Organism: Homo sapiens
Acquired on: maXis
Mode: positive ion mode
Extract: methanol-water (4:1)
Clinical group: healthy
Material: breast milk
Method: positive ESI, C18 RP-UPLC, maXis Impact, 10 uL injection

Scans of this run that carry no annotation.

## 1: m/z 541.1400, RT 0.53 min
> mz 127.0364 intens 0.13
> mz 277.0020 intens 1.00
> mz 295.0089 intens 0.28
> mz 300.9999 intens 0.13
> mz 337.0213 intens 0.17
> mz 361.0773 intens 0.15
> mz 379.0248 intens 0.26
> mz 397.0439 intens 0.31
> mz 398.0557 intens 0.14
> mz 456.0625 intens 0.16

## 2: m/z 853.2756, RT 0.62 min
> mz 186.0773 intens 0.04
> mz 204.0869 intens 0.10
> mz 362.0971 intens 0.04
> mz 365.1048 intens 0.10
> mz 366.1045 intens 0.03
> mz 366.1376 intens 0.06
> mz 508.1421 intens 0.07
> mz 511.1635 intens 1.00
> mz 512.1658 intens 0.23
> mz 513.1697 intens 0.06

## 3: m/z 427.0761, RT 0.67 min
> mz 189.0119 intens 0.19
> mz 195.0251 intens 0.11
> mz 201.0023 intens 0.12
> mz 213.0000 intens 0.10
> mz 219.0216 intens 0.20
> mz 237.0267 intens 0.17
> mz 261.0245 intens 0.63
> mz 279.0378 intens 1.00
> mz 297.0429 intens 0.19
> mz 365.1013 intens 0.19

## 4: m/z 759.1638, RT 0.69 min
> mz 261.0290 intens 0.31
> mz 279.0389 intens 0.54
> mz 321.0495 intens 0.63
> mz 322.0490 intens 0.16
> mz 417.0459 intens 0.58
> mz 419.0505 intens 0.20
> mz 435.0585 intens 0.57
> mz 483.1019 intens 1.00
> mz 484.1037 intens 0.34
> mz 603.1487 intens 0.52

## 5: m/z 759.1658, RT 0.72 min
> mz 261.0271 intens 0.13
> mz 279.0370 intens 0.45
> mz 321.0502 intens 0.40
> mz 365.0970 intens 0.13
> mz 417.0472 intens 0.40
> mz 435.0574 intens 0.66
> mz 437.0524 intens 0.23
> mz 483.1042 intens 1.00
> mz 484.1082 intens 0.25
> mz 603.1462 intens 0.46

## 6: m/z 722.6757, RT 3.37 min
> mz 116.0717 intens 0.74
> mz 183.1520 intens 0.60
> mz 211.1443 intens 0.37
> mz 240.1344 intens 0.47
> mz 298.1776 intens 0.51
> mz 309.1538 intens 0.28
> mz 353.2180 intens 0.30
> mz 371.2281 intens 1.00
> mz 468.2787 intens 0.28
> mz 581.3658 intens 0.31

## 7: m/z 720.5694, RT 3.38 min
> mz 116.0700 intens 0.44
> mz 129.1019 intens 0.53
> mz 183.1514 intens 0.31
> mz 211.1466 intens 0.41
> mz 298.1788 intens 0.31
> mz 309.1586 intens 0.40
> mz 371.2310 intens 1.00
> mz 372.2320 intens 0.30
> mz 650.3815 intens 0.32
> mz 668.3987 intens 0.49

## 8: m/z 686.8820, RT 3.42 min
> mz 119.0807 intens 0.46
> mz 183.1489 intens 0.50
> mz 211.1449 intens 0.48
> mz 230.1140 intens 1.00
> mz 282.1797 intens 0.38
> mz 365.2079 intens 0.40
> mz 448.2336 intens 0.33
> mz 456.2733 intens 0.28
> mz 572.3298 intens 0.30
> mz 572.8286 intens 0.29

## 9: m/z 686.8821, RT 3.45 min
> mz 119.0817 intens 0.57
> mz 183.1487 intens 0.64
> mz 195.0766 intens 0.44
> mz 211.1429 intens 0.91
> mz 230.1122 intens 1.00
> mz 252.1085 intens 0.64
> mz 282.1795 intens 0.50
> mz 365.2064 intens 0.43
> mz 413.7320 intens 0.30
> mz 448.2310 intens 0.55

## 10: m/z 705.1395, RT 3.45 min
> mz 183.1497 intens 0.07
> mz 229.1568 intens 1.00
> mz 230.1117 intens 0.08
> mz 230.1590 intens 0.09
> mz 310.1437 intens 0.06
> mz 370.1893 intens 0.06
> mz 431.7909 intens 0.07
> mz 544.3152 intens 0.06
> mz 622.0197 intens 0.06
> mz 644.0162 intens 0.13

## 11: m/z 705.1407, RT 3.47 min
> mz 157.1052 intens 0.08
> mz 229.1546 intens 1.00
> mz 230.1618 intens 0.09
> mz 458.8810 intens 0.08
> mz 470.2875 intens 0.09
> mz 588.0329 intens 0.14
> mz 624.5240 intens 0.08
> mz 643.3630 intens 0.08
> mz 643.6880 intens 0.10
> mz 644.0131 intens 0.18

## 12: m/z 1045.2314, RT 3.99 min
> mz 197.1283 intens 0.43
> mz 243.1075 intens 0.87
> mz 280.1638 intens 0.52
> mz 372.1508 intens 1.00
> mz 426.2334 intens 0.58
> mz 485.2361 intens 0.72
> mz 572.3296 intens 0.49
> mz 598.3178 intens 0.45
> mz 784.9376 intens 0.56
> mz 862.4763 intens 0.70

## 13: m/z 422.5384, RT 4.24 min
> mz 131.0000 intens 1.00
> mz 142.9939 intens 0.30
> mz 167.0211 intens 0.41
> mz 207.0090 intens 0.23
> mz 260.9570 intens 0.31
> mz 274.9627 intens 0.32
> mz 287.1229 intens 0.26
> mz 311.1306 intens 0.25
> mz 312.9615 intens 0.26
> mz 365.1006 intens 0.34

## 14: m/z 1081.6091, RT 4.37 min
> mz 197.1278 intens 0.52
> mz 280.1645 intens 0.58
> mz 408.2260 intens 0.45
> mz 425.7466 intens 1.00
> mz 426.2388 intens 0.67
> mz 455.2691 intens 0.47
> mz 482.2902 intens 0.72
> mz 538.8301 intens 0.73
> mz 572.3237 intens 0.51
> mz 862.4810 intens 0.47

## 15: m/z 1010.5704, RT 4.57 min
> mz 169.1312 intens 0.51
> mz 197.1293 intens 0.52
> mz 205.1174 intens 1.00
> mz 280.1651 intens 0.67
> mz 325.1869 intens 0.83
> mz 396.2230 intens 0.76
> mz 509.3067 intens 0.56
> mz 572.3287 intens 0.58
> mz 729.4061 intens 0.61
> mz 862.4734 intens 0.54

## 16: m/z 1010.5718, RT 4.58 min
> mz 183.1496 intens 0.62
> mz 197.1274 intens 0.79
> mz 205.1193 intens 0.77
> mz 325.1875 intens 1.00
> mz 396.2235 intens 0.95
> mz 426.2354 intens 0.79
> mz 509.3131 intens 0.58
> mz 622.3893 intens 0.73
> mz 729.4039 intens 1.00
> mz 862.4838 intens 0.58

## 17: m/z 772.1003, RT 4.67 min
> mz 110.0700 intens 0.09
> mz 120.0799 intens 0.20
> mz 226.1182 intens 0.40
> mz 229.1543 intens 1.00
> mz 230.1585 intens 0.09
> mz 235.1047 intens 0.10
> mz 263.1013 intens 0.08
> mz 339.2035 intens 0.13
> mz 488.2224 intens 0.11
> mz 601.2869 intens 0.08

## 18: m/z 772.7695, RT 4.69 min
> mz 120.0811 intens 0.24
> mz 129.1012 intens 0.12
> mz 217.0973 intens 0.10
> mz 226.1210 intens 0.53
> mz 229.1550 intens 1.00
> mz 230.1542 intens 0.11
> mz 261.1130 intens 0.10
> mz 339.2019 intens 0.14
> mz 488.2215 intens 0.15
> mz 638.3888 intens 0.13

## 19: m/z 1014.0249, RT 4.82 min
> mz 183.1488 intens 0.59
> mz 211.1434 intens 0.41
> mz 226.1184 intens 1.00
> mz 323.1704 intens 0.52
> mz 354.1768 intens 0.55
> mz 355.2344 intens 0.38
> mz 436.2539 intens 0.47
> mz 453.2451 intens 0.34
> mz 511.2856 intens 0.35
> mz 624.3705 intens 0.41

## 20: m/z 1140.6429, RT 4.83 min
> mz 183.1481 intens 0.51
> mz 226.1187 intens 1.00
> mz 323.1702 intens 0.77
> mz 354.1777 intens 0.47
> mz 436.2523 intens 0.43
> mz 511.2902 intens 0.72
> mz 624.3712 intens 1.00
> mz 697.3629 intens 0.41
> mz 1051.5922 intens 0.75
> mz 1052.5928 intens 0.37

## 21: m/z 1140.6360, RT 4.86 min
> mz 101.0714 intens 0.27
> mz 183.1502 intens 0.30
> mz 226.1190 intens 1.00
> mz 323.1732 intens 0.29
> mz 354.1736 intens 0.46
> mz 355.2336 intens 0.27
> mz 436.2540 intens 0.34
> mz 511.2864 intens 0.51
> mz 624.3708 intens 0.53
> mz 1051.5928 intens 0.33

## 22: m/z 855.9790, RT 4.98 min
> mz 171.1487 intens 0.21
> mz 183.1499 intens 0.20
> mz 198.1221 intens 0.26
> mz 211.1453 intens 0.49
> mz 212.1433 intens 0.20
> mz 226.1179 intens 1.00
> mz 226.1554 intens 0.20
> mz 323.1720 intens 0.32
> mz 354.1771 intens 0.20
> mz 624.3658 intens 0.19

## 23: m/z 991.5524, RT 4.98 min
> mz 169.1330 intens 0.28
> mz 183.1495 intens 0.37
> mz 198.1276 intens 0.20
> mz 200.1408 intens 0.20
> mz 211.1446 intens 0.45
> mz 226.1181 intens 1.00
> mz 323.1684 intens 0.21
> mz 354.1758 intens 0.23
> mz 624.3713 intens 0.22
> mz 640.3796 intens 0.20

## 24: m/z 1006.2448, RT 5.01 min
> mz 110.0720 intens 0.19
> mz 183.1489 intens 0.46
> mz 198.1250 intens 0.28
> mz 211.1422 intens 0.29
> mz 226.1192 intens 1.00
> mz 323.1722 intens 0.27
> mz 327.1668 intens 0.27
> mz 354.1782 intens 0.20
> mz 453.2419 intens 0.32
> mz 511.2823 intens 0.27

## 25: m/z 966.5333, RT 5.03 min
> mz 110.0733 intens 0.17
> mz 171.1477 intens 0.18
> mz 183.1497 intens 0.45
> mz 199.1428 intens 0.26
> mz 211.1430 intens 0.45
> mz 226.1186 intens 1.00
> mz 323.1712 intens 0.29
> mz 327.1662 intens 0.17
> mz 507.2220 intens 0.17
> mz 624.3708 intens 0.20

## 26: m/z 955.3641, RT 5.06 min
> mz 110.0710 intens 0.20
> mz 183.1496 intens 0.36
> mz 198.1246 intens 0.31
> mz 211.1437 intens 0.35
> mz 226.1174 intens 1.00
> mz 226.1490 intens 0.25
> mz 323.1712 intens 0.23
> mz 339.2036 intens 0.19
> mz 453.2428 intens 0.21
> mz 624.3705 intens 0.20

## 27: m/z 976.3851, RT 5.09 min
> mz 169.1336 intens 0.23
> mz 183.1486 intens 0.61
> mz 197.1315 intens 0.23
> mz 198.1257 intens 0.22
> mz 211.1438 intens 0.44
> mz 226.1182 intens 1.00
> mz 354.1778 intens 0.29
> mz 436.2495 intens 0.23
> mz 511.2940 intens 0.21
> mz 624.3729 intens 0.25

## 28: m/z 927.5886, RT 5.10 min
> mz 169.1336 intens 0.22
> mz 183.1500 intens 0.37
> mz 198.1219 intens 0.26
> mz 211.1433 intens 0.48
> mz 217.1354 intens 0.22
> mz 226.1171 intens 1.00
> mz 323.1792 intens 0.23
> mz 327.1673 intens 0.23
> mz 354.1763 intens 0.29
> mz 511.2887 intens 0.25

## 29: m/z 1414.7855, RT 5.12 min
> mz 183.1493 intens 0.27
> mz 226.1168 intens 1.00
> mz 323.1784 intens 0.26
> mz 327.1639 intens 0.29
> mz 341.1796 intens 0.42
> mz 436.2520 intens 0.58
> mz 511.2867 intens 0.28
> mz 598.2984 intens 0.38
> mz 624.3705 intens 0.36
> mz 1143.6520 intens 0.18

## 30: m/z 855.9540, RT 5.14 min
> mz 110.0717 intens 0.34
> mz 129.1013 intens 0.23
> mz 183.1478 intens 0.52
> mz 198.1237 intens 0.21
> mz 211.1428 intens 0.43
> mz 226.1177 intens 1.00
> mz 323.1705 intens 0.29
> mz 339.1968 intens 0.22
> mz 354.1739 intens 0.45
> mz 612.3608 intens 0.21

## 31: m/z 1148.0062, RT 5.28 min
> mz 183.1494 intens 0.42
> mz 203.1225 intens 0.31
> mz 211.1416 intens 0.38
> mz 226.1175 intens 1.00
> mz 227.1191 intens 0.24
> mz 242.1481 intens 0.20
> mz 323.1699 intens 0.40
> mz 360.2064 intens 0.25
> mz 470.2422 intens 0.22
> mz 511.2876 intens 0.23

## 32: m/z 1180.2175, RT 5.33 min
> mz 183.1510 intens 0.41
> mz 211.1422 intens 0.30
> mz 226.1208 intens 1.00
> mz 280.1639 intens 0.24
> mz 354.1762 intens 0.21
> mz 367.2346 intens 0.36
> mz 436.2521 intens 0.29
> mz 566.3370 intens 0.18
> mz 1059.6121 intens 0.18
> mz 1143.6498 intens 0.28

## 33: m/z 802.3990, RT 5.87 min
> mz 220.0380 intens 0.32
> mz 221.0422 intens 0.05
> mz 250.0467 intens 0.06
> mz 268.0589 intens 0.05
> mz 337.2725 intens 1.00
> mz 338.2771 intens 0.23
> mz 339.2769 intens 0.08
> mz 430.1063 intens 0.04
> mz 556.3065 intens 0.08
> mz 604.3273 intens 0.04

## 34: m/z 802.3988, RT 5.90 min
> mz 154.0314 intens 0.04
> mz 184.0738 intens 0.09
> mz 220.0350 intens 0.34
> mz 250.0469 intens 0.07
> mz 268.0507 intens 0.05
> mz 337.2726 intens 1.00
> mz 338.2748 intens 0.25
> mz 430.1161 intens 0.06
> mz 556.3026 intens 0.15
> mz 586.3010 intens 0.07

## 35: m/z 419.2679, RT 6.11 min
> mz 211.1004 intens 0.11
> mz 229.1108 intens 0.15
> mz 230.1149 intens 0.03
> mz 247.1210 intens 0.56
> mz 248.1251 intens 0.07
> mz 265.1316 intens 1.00
> mz 266.1351 intens 0.09
> mz 283.1419 intens 0.12
> mz 401.2533 intens 0.03
> mz 419.2705 intens 0.02

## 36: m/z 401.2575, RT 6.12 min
> mz 211.1016 intens 0.13
> mz 229.1099 intens 0.21
> mz 247.1207 intens 0.76
> mz 248.1265 intens 0.07
> mz 249.1535 intens 0.09
> mz 265.1318 intens 1.00
> mz 266.1347 intens 0.09
> mz 283.1443 intens 0.13
> mz 284.1481 intens 0.02

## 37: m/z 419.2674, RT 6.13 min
> mz 211.0999 intens 0.15
> mz 229.1099 intens 0.18
> mz 247.1212 intens 0.51
> mz 248.1253 intens 0.04
> mz 265.1318 intens 1.00
> mz 266.1338 intens 0.10
> mz 283.1411 intens 0.10
> mz 284.1482 intens 0.03
> mz 401.2621 intens 0.02
> mz 419.2660 intens 0.02

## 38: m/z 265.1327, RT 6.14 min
> mz 82.9857 intens 0.03
> mz 161.0056 intens 0.02
> mz 178.1294 intens 0.02
> mz 179.1586 intens 0.03
> mz 211.1023 intens 0.19
> mz 212.1016 intens 0.03
> mz 229.1098 intens 0.24
> mz 247.1207 intens 0.73
> mz 248.1228 intens 0.09
> mz 265.1321 intens 1.00

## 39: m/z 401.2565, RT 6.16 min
> mz 211.1004 intens 0.08
> mz 229.1111 intens 0.19
> mz 231.0898 intens 0.04
> mz 247.1214 intens 0.47
> mz 248.1247 intens 0.06
> mz 249.1557 intens 0.09
> mz 265.1316 intens 1.00
> mz 266.1356 intens 0.11
> mz 283.1434 intens 0.16
> mz 291.1614 intens 0.04

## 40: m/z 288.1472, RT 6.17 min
> mz 139.0180 intens 0.10
> mz 173.0553 intens 0.11
> mz 211.1019 intens 0.18
> mz 212.1022 intens 0.09
> mz 229.1062 intens 0.25
> mz 247.1196 intens 0.87
> mz 248.1209 intens 0.10
> mz 265.1314 intens 1.00
> mz 266.1371 intens 0.11
> mz 267.1446 intens 0.10

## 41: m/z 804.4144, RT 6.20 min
> mz 170.0824 intens 0.04
> mz 200.1461 intens 0.03
> mz 220.0367 intens 0.28
> mz 268.0551 intens 0.05
> mz 339.2892 intens 1.00
> mz 340.2905 intens 0.23
> mz 448.1277 intens 0.04
> mz 558.3205 intens 0.04
> mz 559.3206 intens 0.04
> mz 713.0668 intens 0.03

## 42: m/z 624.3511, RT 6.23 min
> mz 234.0513 intens 0.03
> mz 331.9519 intens 0.03
> mz 337.2729 intens 0.10
> mz 413.9783 intens 0.03
> mz 455.9871 intens 0.04
> mz 475.9933 intens 0.03
> mz 477.9901 intens 0.06
> mz 540.0049 intens 0.15
> mz 558.0164 intens 0.05
> mz 622.0294 intens 1.00

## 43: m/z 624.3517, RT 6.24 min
> mz 337.2715 intens 0.06
> mz 393.9673 intens 0.03
> mz 413.9765 intens 0.02
> mz 415.9722 intens 0.02
> mz 455.9922 intens 0.03
> mz 475.9918 intens 0.03
> mz 477.9889 intens 0.06
> mz 540.0054 intens 0.15
> mz 558.0146 intens 0.04
> mz 622.0289 intens 1.00

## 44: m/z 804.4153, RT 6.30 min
> mz 152.0707 intens 0.12
> mz 188.0877 intens 0.19
> mz 220.0396 intens 0.10
> mz 339.2879 intens 1.00
> mz 340.2897 intens 0.13
> mz 540.3096 intens 0.13
> mz 541.3097 intens 0.09
> mz 558.3190 intens 0.70
> mz 559.3202 intens 0.15
> mz 588.3266 intens 0.15

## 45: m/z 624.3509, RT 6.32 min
> mz 136.0745 intens 0.03
> mz 154.0861 intens 0.04
> mz 234.0521 intens 0.05
> mz 337.2731 intens 0.15
> mz 338.2753 intens 0.04
> mz 477.9882 intens 0.04
> mz 540.0053 intens 0.12
> mz 558.0181 intens 0.05
> mz 570.3166 intens 0.05
> mz 622.0288 intens 1.00

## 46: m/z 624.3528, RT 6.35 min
> mz 275.1522 intens 0.03
> mz 337.2733 intens 0.06
> mz 393.9706 intens 0.04
> mz 455.9875 intens 0.03
> mz 475.9899 intens 0.03
> mz 477.9890 intens 0.04
> mz 540.0063 intens 0.13
> mz 558.0168 intens 0.04
> mz 570.3152 intens 0.03
> mz 622.0290 intens 1.00

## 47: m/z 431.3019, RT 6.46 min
> mz 131.0008 intens 0.44
> mz 149.0125 intens 0.32
> mz 167.0220 intens 0.45
> mz 203.1113 intens 0.37
> mz 223.0489 intens 1.00
> mz 275.1530 intens 0.65
> mz 293.1614 intens 0.26
> mz 294.1928 intens 0.34
> mz 331.1805 intens 0.60
> mz 349.1885 intens 0.61

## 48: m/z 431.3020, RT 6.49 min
> mz 131.0041 intens 0.35
> mz 149.0134 intens 0.43
> mz 167.0242 intens 0.34
> mz 203.1119 intens 0.31
> mz 223.0490 intens 0.86
> mz 275.1519 intens 1.00
> mz 293.1635 intens 0.41
> mz 294.1921 intens 0.44
> mz 331.1770 intens 0.74
> mz 349.1898 intens 0.73

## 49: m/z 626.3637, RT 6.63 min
> mz 136.0752 intens 0.09
> mz 234.0521 intens 0.27
> mz 339.2892 intens 0.49
> mz 340.2953 intens 0.14
> mz 476.9972 intens 0.09
> mz 541.0130 intens 0.13
> mz 542.0202 intens 0.12
> mz 559.0119 intens 0.12
> mz 623.0326 intens 1.00
> mz 624.0280 intens 0.30

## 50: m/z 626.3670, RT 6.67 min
> mz 136.0771 intens 0.15
> mz 154.0863 intens 0.28
> mz 234.0508 intens 0.29
> mz 308.0866 intens 0.10
> mz 339.2888 intens 1.00
> mz 340.2926 intens 0.22
> mz 554.3278 intens 0.22
> mz 572.3323 intens 0.29
> mz 623.0325 intens 0.56
> mz 624.0319 intens 0.13

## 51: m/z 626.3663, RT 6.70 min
> mz 136.0755 intens 0.27
> mz 172.0959 intens 0.15
> mz 234.0519 intens 0.17
> mz 308.0917 intens 0.16
> mz 339.2882 intens 1.00
> mz 340.2905 intens 0.14
> mz 554.3160 intens 0.13
> mz 572.3315 intens 0.29
> mz 623.0302 intens 0.96
> mz 624.0317 intens 0.38

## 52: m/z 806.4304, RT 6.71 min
> mz 140.0690 intens 0.11
> mz 152.0715 intens 0.09
> mz 220.0313 intens 0.13
> mz 341.3052 intens 1.00
> mz 342.3063 intens 0.28
> mz 542.3243 intens 0.26
> mz 560.3345 intens 0.91
> mz 561.3345 intens 0.34
> mz 591.3599 intens 0.09
> mz 806.4275 intens 0.12

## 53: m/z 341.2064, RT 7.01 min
> mz 116.9735 intens 0.10
> mz 140.9870 intens 0.09
> mz 148.9586 intens 0.10
> mz 156.9820 intens 0.10
> mz 189.0035 intens 0.09
> mz 257.1411 intens 0.10
> mz 275.1508 intens 1.00
> mz 276.1598 intens 0.17
> mz 293.1595 intens 0.46
> mz 341.2055 intens 0.36

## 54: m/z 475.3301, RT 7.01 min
> mz 239.1326 intens 0.09
> mz 240.1370 intens 0.03
> mz 257.1398 intens 0.18
> mz 275.1518 intens 1.00
> mz 276.1573 intens 0.14
> mz 293.1639 intens 0.53
> mz 294.1668 intens 0.08
> mz 295.1709 intens 0.03
> mz 311.1716 intens 0.06
> mz 419.1911 intens 0.02

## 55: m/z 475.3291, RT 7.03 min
> mz 239.1328 intens 0.12
> mz 240.1359 intens 0.06
> mz 257.1438 intens 0.23
> mz 258.1436 intens 0.04
> mz 275.1533 intens 1.00
> mz 276.1555 intens 0.17
> mz 293.1624 intens 0.54
> mz 294.1647 intens 0.08
> mz 311.1739 intens 0.05
> mz 439.3080 intens 0.03

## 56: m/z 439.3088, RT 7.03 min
> mz 201.1881 intens 0.04
> mz 239.1308 intens 0.19
> mz 257.1425 intens 0.31
> mz 275.1525 intens 1.00
> mz 276.1567 intens 0.09
> mz 277.1583 intens 0.03
> mz 293.1628 intens 0.35
> mz 294.1649 intens 0.06
> mz 311.1703 intens 0.09
> mz 437.1852 intens 0.03

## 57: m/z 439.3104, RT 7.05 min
> mz 147.0123 intens 0.02
> mz 201.1854 intens 0.02
> mz 239.1284 intens 0.12
> mz 257.1433 intens 0.15
> mz 275.1529 intens 1.00
> mz 276.1574 intens 0.10
> mz 293.1634 intens 0.31
> mz 294.1649 intens 0.04
> mz 311.1699 intens 0.05
> mz 338.2975 intens 0.04

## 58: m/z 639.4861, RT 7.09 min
> mz 239.1338 intens 0.14
> mz 257.1391 intens 0.17
> mz 275.1541 intens 1.00
> mz 276.1534 intens 0.15
> mz 293.1618 intens 0.50
> mz 311.1695 intens 0.18
> mz 337.1043 intens 0.15
> mz 341.2090 intens 0.37
> mz 343.2305 intens 0.13
> mz 353.2023 intens 0.44

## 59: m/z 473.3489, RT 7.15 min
> mz 112.0276 intens 0.69
> mz 131.0013 intens 0.18
> mz 167.0235 intens 0.36
> mz 217.1225 intens 0.23
> mz 223.0493 intens 0.66
> mz 285.1761 intens 0.21
> mz 303.1840 intens 1.00
> mz 304.1862 intens 0.35
> mz 359.2156 intens 0.37
> mz 377.2150 intens 0.35

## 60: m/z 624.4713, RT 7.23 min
> mz 217.1271 intens 0.23
> mz 223.0488 intens 0.08
> mz 303.1838 intens 0.06
> mz 322.2256 intens 0.63
> mz 322.7274 intens 0.23
> mz 325.2344 intens 1.00
> mz 326.2375 intens 0.07
> mz 359.2103 intens 0.10
> mz 377.2204 intens 0.08
> mz 622.0290 intens 0.20

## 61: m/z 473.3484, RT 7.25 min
> mz 131.0024 intens 0.21
> mz 149.0126 intens 0.28
> mz 167.0238 intens 0.42
> mz 217.1261 intens 0.48
> mz 223.0484 intens 0.86
> mz 285.1736 intens 0.32
> mz 303.1842 intens 1.00
> mz 322.2264 intens 0.45
> mz 359.2090 intens 0.67
> mz 377.2208 intens 0.54

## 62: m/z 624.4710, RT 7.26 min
> mz 217.1268 intens 0.16
> mz 223.0482 intens 0.07
> mz 322.2254 intens 0.38
> mz 322.7267 intens 0.15
> mz 325.2341 intens 1.00
> mz 326.2376 intens 0.08
> mz 359.2105 intens 0.10
> mz 377.2206 intens 0.08
> mz 540.0046 intens 0.07
> mz 622.0282 intens 0.46

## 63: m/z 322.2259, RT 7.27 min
> mz 131.0019 intens 0.28
> mz 149.0118 intens 0.47
> mz 167.0229 intens 0.47
> mz 211.2048 intens 0.13
> mz 223.0505 intens 0.18
> mz 267.1654 intens 0.43
> mz 285.1728 intens 0.31
> mz 285.2474 intens 0.23
> mz 303.1847 intens 1.00
> mz 304.1852 intens 0.24

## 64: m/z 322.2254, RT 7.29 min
> mz 131.0020 intens 0.25
> mz 149.0100 intens 0.32
> mz 167.0238 intens 0.32
> mz 223.0481 intens 0.26
> mz 267.1639 intens 0.24
> mz 285.1755 intens 0.45
> mz 285.2426 intens 0.09
> mz 301.1636 intens 0.09
> mz 303.1836 intens 1.00
> mz 304.1888 intens 0.19

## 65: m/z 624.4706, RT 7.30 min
> mz 217.1265 intens 0.10
> mz 223.0474 intens 0.04
> mz 303.1827 intens 0.04
> mz 322.2260 intens 0.26
> mz 322.7283 intens 0.08
> mz 325.2343 intens 1.00
> mz 326.2367 intens 0.08
> mz 359.2097 intens 0.05
> mz 540.0040 intens 0.07
> mz 622.0299 intens 0.64

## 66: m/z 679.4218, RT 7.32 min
> mz 267.1640 intens 0.11
> mz 285.1740 intens 0.24
> mz 303.1839 intens 1.00
> mz 304.1888 intens 0.14
> mz 321.1934 intens 0.22
> mz 341.1991 intens 0.23
> mz 359.2104 intens 0.43
> mz 375.2497 intens 0.16
> mz 377.2210 intens 0.09
> mz 569.4086 intens 0.30

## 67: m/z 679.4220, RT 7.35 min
> mz 267.1654 intens 0.10
> mz 285.1725 intens 0.21
> mz 303.1843 intens 1.00
> mz 304.1894 intens 0.11
> mz 321.1923 intens 0.25
> mz 341.2011 intens 0.22
> mz 359.2096 intens 0.46
> mz 375.2516 intens 0.08
> mz 377.2217 intens 0.15
> mz 569.4117 intens 0.20

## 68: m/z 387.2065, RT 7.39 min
> mz 112.9900 intens 0.11
> mz 267.1609 intens 0.16
> mz 268.1646 intens 0.12
> mz 285.1735 intens 0.19
> mz 303.1829 intens 1.00
> mz 303.3537 intens 0.09
> mz 304.1987 intens 0.13
> mz 304.3811 intens 0.08
> mz 321.1966 intens 0.13
> mz 385.2918 intens 0.15

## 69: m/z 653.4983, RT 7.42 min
> mz 90.9762 intens 0.02
> mz 325.2362 intens 0.53
> mz 326.2405 intens 0.14
> mz 329.2061 intens 0.06
> mz 351.1714 intens 0.03
> mz 351.2502 intens 1.00
> mz 352.2537 intens 0.26
> mz 387.6844 intens 0.02
> mz 427.2429 intens 0.02
> mz 459.2240 intens 0.02

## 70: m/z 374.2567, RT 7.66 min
> mz 95.0869 intens 0.18
> mz 121.1049 intens 0.22
> mz 147.1139 intens 0.12
> mz 167.0226 intens 0.14
> mz 245.2272 intens 0.14
> mz 263.2361 intens 0.32
> mz 319.1919 intens 0.36
> mz 337.2039 intens 1.00
> mz 337.2723 intens 0.14
> mz 338.2052 intens 0.24

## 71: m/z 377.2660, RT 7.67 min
> mz 105.0717 intens 0.10
> mz 121.1003 intens 0.08
> mz 133.1000 intens 0.08
> mz 149.1299 intens 0.07
> mz 317.1770 intens 0.27
> mz 320.1944 intens 0.12
> mz 335.1863 intens 0.23
> mz 337.2035 intens 0.14
> mz 338.2044 intens 0.11
> mz 377.2645 intens 1.00

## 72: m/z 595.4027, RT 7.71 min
> mz 301.2040 intens 0.03
> mz 317.1790 intens 0.68
> mz 318.1837 intens 0.12
> mz 319.1783 intens 0.03
> mz 335.1895 intens 1.00
> mz 336.1927 intens 0.19

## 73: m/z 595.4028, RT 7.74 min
> mz 301.2021 intens 0.02
> mz 317.1793 intens 0.69
> mz 318.1829 intens 0.14
> mz 319.1513 intens 0.03
> mz 319.1829 intens 0.02
> mz 335.1895 intens 1.00
> mz 336.1931 intens 0.21
> mz 337.1958 intens 0.05
> mz 339.1707 intens 0.02
> mz 353.1967 intens 0.04

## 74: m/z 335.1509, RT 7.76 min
> mz 140.9875 intens 0.43
> mz 161.0086 intens 0.28
> mz 165.0065 intens 0.28
> mz 170.9927 intens 0.29
> mz 174.9886 intens 0.27
> mz 187.0050 intens 0.36
> mz 189.0051 intens 0.39
> mz 191.0003 intens 0.22
> mz 317.1786 intens 1.00
> mz 318.1811 intens 0.33

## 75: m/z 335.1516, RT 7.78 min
> mz 140.9839 intens 0.22
> mz 142.9788 intens 0.14
> mz 151.0054 intens 0.18
> mz 161.0145 intens 0.14
> mz 167.0015 intens 0.21
> mz 174.9914 intens 0.20
> mz 179.0173 intens 0.18
> mz 189.0036 intens 0.15
> mz 317.1789 intens 1.00
> mz 318.1798 intens 0.17

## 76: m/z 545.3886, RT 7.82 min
> mz 95.0831 intens 0.03
> mz 190.9621 intens 0.03
> mz 317.1791 intens 0.75
> mz 318.1842 intens 0.18
> mz 319.2055 intens 0.03
> mz 335.1898 intens 1.00
> mz 336.1890 intens 0.15
> mz 337.1965 intens 0.04
> mz 353.1978 intens 0.06
> mz 355.2370 intens 0.03

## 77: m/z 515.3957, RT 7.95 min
> mz 167.0218 intens 0.30
> mz 223.0483 intens 0.74
> mz 231.1435 intens 0.70
> mz 313.2051 intens 0.23
> mz 331.2153 intens 0.89
> mz 332.2206 intens 0.21
> mz 350.2553 intens 1.00
> mz 350.7568 intens 0.31
> mz 387.2407 intens 0.47
> mz 405.2505 intens 0.30

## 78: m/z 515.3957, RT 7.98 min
> mz 112.0295 intens 0.23
> mz 149.0112 intens 0.19
> mz 223.0502 intens 0.58
> mz 231.1433 intens 0.24
> mz 313.2085 intens 0.27
> mz 331.2162 intens 1.00
> mz 350.2578 intens 0.68
> mz 350.7564 intens 0.27
> mz 387.2415 intens 0.47
> mz 405.2492 intens 0.22

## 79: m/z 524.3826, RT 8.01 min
> mz 166.9856 intens 0.20
> mz 189.0020 intens 0.24
> mz 208.9963 intens 0.23
> mz 241.0225 intens 0.22
> mz 313.2766 intens 0.58
> mz 387.2053 intens 0.26
> mz 403.2190 intens 0.25
> mz 405.2106 intens 1.00
> mz 406.2263 intens 0.21
> mz 407.2052 intens 0.20

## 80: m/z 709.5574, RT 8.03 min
> mz 184.0743 intens 0.08
> mz 343.1979 intens 0.03
> mz 353.2654 intens 1.00
> mz 354.2714 intens 0.22
> mz 355.2690 intens 0.03
> mz 363.2589 intens 0.02
> mz 377.2690 intens 0.02
> mz 379.2815 intens 0.89
> mz 380.2869 intens 0.14
> mz 381.2802 intens 0.03

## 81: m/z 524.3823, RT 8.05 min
> mz 238.0220 intens 0.20
> mz 241.0220 intens 0.24
> mz 243.0192 intens 0.15
> mz 313.2741 intens 0.73
> mz 347.1860 intens 0.14
> mz 387.2050 intens 0.25
> mz 405.2145 intens 1.00
> mz 406.2218 intens 0.18
> mz 407.2144 intens 0.16
> mz 423.2264 intens 0.14

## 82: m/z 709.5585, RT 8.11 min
> mz 353.2656 intens 0.39
> mz 354.2698 intens 0.08
> mz 379.2818 intens 1.00
> mz 380.2856 intens 0.21
> mz 381.2861 intens 0.03

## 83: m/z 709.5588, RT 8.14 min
> mz 353.2661 intens 0.42
> mz 354.2694 intens 0.08
> mz 379.2817 intens 1.00
> mz 380.2856 intens 0.21
> mz 381.2910 intens 0.03

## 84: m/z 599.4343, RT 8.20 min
> mz 303.2081 intens 0.02
> mz 319.1948 intens 0.29
> mz 320.1943 intens 0.08
> mz 337.2049 intens 1.00
> mz 338.2101 intens 0.21
> mz 339.2046 intens 0.02
> mz 355.2172 intens 0.24
> mz 356.2209 intens 0.04

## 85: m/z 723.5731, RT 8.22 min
> mz 184.0709 intens 0.03
> mz 365.1043 intens 0.06
> mz 367.2832 intens 0.30
> mz 368.2821 intens 0.10
> mz 369.2057 intens 0.04
> mz 379.2827 intens 1.00
> mz 380.2857 intens 0.22
> mz 381.2895 intens 0.06

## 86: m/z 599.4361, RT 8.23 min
> mz 319.1935 intens 0.37
> mz 320.2017 intens 0.05
> mz 321.2326 intens 0.05
> mz 322.2348 intens 0.07
> mz 325.2024 intens 0.04
> mz 337.2059 intens 1.00
> mz 338.2103 intens 0.18
> mz 339.2177 intens 0.06
> mz 355.2165 intens 0.28
> mz 379.2759 intens 0.04

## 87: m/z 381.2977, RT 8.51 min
> mz 153.0226 intens 0.37
> mz 157.0178 intens 0.34
> mz 167.0361 intens 0.41
> mz 170.9947 intens 0.61
> mz 171.0306 intens 0.30
> mz 174.9907 intens 1.00
> mz 185.0104 intens 1.00
> mz 189.0070 intens 0.97
> mz 199.0267 intens 0.38
> mz 203.0218 intens 0.49

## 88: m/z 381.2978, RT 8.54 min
> mz 131.0009 intens 0.32
> mz 149.0119 intens 0.26
> mz 153.0217 intens 0.25
> mz 170.9966 intens 0.45
> mz 174.9905 intens 0.54
> mz 185.0122 intens 0.47
> mz 189.0056 intens 1.00
> mz 191.0010 intens 0.31
> mz 199.0262 intens 0.52
> mz 203.0211 intens 0.41

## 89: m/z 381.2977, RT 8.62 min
> mz 131.0009 intens 0.31
> mz 149.0131 intens 0.30
> mz 157.0167 intens 0.25
> mz 170.9971 intens 0.25
> mz 174.9908 intens 0.44
> mz 185.0123 intens 0.47
> mz 189.0057 intens 0.68
> mz 191.0002 intens 0.34
> mz 203.0198 intens 0.35
> mz 381.2972 intens 1.00

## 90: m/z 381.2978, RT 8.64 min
> mz 153.0205 intens 0.31
> mz 157.0169 intens 0.29
> mz 170.9958 intens 0.53
> mz 174.9908 intens 0.57
> mz 176.9862 intens 0.41
> mz 185.0120 intens 0.33
> mz 189.0071 intens 0.78
> mz 199.0240 intens 0.38
> mz 203.0202 intens 0.26
> mz 381.2997 intens 1.00

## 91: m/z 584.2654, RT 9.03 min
> mz 227.1162 intens 0.05
> mz 271.1082 intens 0.04
> mz 271.1435 intens 0.06
> mz 286.1316 intens 0.33
> mz 287.1353 intens 0.04
> mz 297.1176 intens 0.03
> mz 299.1400 intens 1.00
> mz 300.1430 intens 0.12
> mz 558.0373 intens 0.03
> mz 584.2633 intens 0.07

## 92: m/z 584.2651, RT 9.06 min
> mz 184.0698 intens 0.03
> mz 269.1071 intens 0.03
> mz 285.1260 intens 0.02
> mz 286.1335 intens 0.16
> mz 297.1263 intens 0.05
> mz 299.1407 intens 1.00
> mz 300.1447 intens 0.17
> mz 511.2286 intens 0.03
> mz 526.2547 intens 0.02
> mz 584.2706 intens 0.09

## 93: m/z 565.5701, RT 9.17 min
> mz 281.2963 intens 0.13
> mz 282.2788 intens 0.88
> mz 283.2831 intens 0.26
> mz 299.3055 intens 0.26
> mz 300.3040 intens 0.09
> mz 309.3313 intens 0.20
> mz 310.3123 intens 1.00
> mz 311.3113 intens 0.16
> mz 327.3373 intens 0.19
> mz 365.1049 intens 0.08

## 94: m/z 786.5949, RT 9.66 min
> mz 184.0739 intens 1.00
> mz 185.0778 intens 0.06
> mz 389.2603 intens 0.02
> mz 563.3799 intens 0.02
> mz 601.5170 intens 0.02
> mz 603.5323 intens 0.11
> mz 604.5389 intens 0.05
> mz 605.5554 intens 0.02

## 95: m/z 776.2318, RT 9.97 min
> mz 223.0657 intens 0.32
> mz 285.0096 intens 0.18
> mz 299.0627 intens 0.56
> mz 301.0577 intens 0.13
> mz 341.0210 intens 0.15
> mz 355.0687 intens 1.00
> mz 356.0732 intens 0.31
> mz 357.0716 intens 0.17
> mz 359.0283 intens 0.36
> mz 429.0874 intens 0.30

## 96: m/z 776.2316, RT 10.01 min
> mz 223.0633 intens 0.22
> mz 225.0438 intens 0.17
> mz 299.0615 intens 0.47
> mz 355.0709 intens 1.00
> mz 356.0727 intens 0.23
> mz 359.0267 intens 0.39
> mz 360.0304 intens 0.18
> mz 371.1019 intens 0.23
> mz 429.0923 intens 0.24
> mz 430.0892 intens 0.16

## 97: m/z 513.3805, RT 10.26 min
> mz 95.1030 intens 0.19
> mz 173.0105 intens 0.09
> mz 183.1742 intens 0.14
> mz 189.0010 intens 0.12
> mz 264.2692 intens 1.00
> mz 265.2727 intens 0.40
> mz 282.2779 intens 0.18
> mz 283.2817 intens 0.10
> mz 285.1328 intens 0.10
> mz 349.1554 intens 0.14

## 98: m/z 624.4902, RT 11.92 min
> mz 109.1038 intens 0.05
> mz 291.9335 intens 0.03
> mz 349.9698 intens 0.04
> mz 351.9596 intens 0.04
> mz 413.9812 intens 0.03
> mz 475.9962 intens 0.04
> mz 483.2610 intens 0.03
> mz 540.0076 intens 0.15
> mz 558.0108 intens 0.05
> mz 622.0256 intens 1.00

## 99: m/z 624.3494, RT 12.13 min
> mz 337.2722 intens 0.06
> mz 393.9711 intens 0.02
> mz 413.9803 intens 0.03
> mz 415.9768 intens 0.02
> mz 455.9879 intens 0.04
> mz 475.9934 intens 0.04
> mz 477.9901 intens 0.06
> mz 540.0071 intens 0.13
> mz 558.0143 intens 0.04
> mz 622.0293 intens 1.00
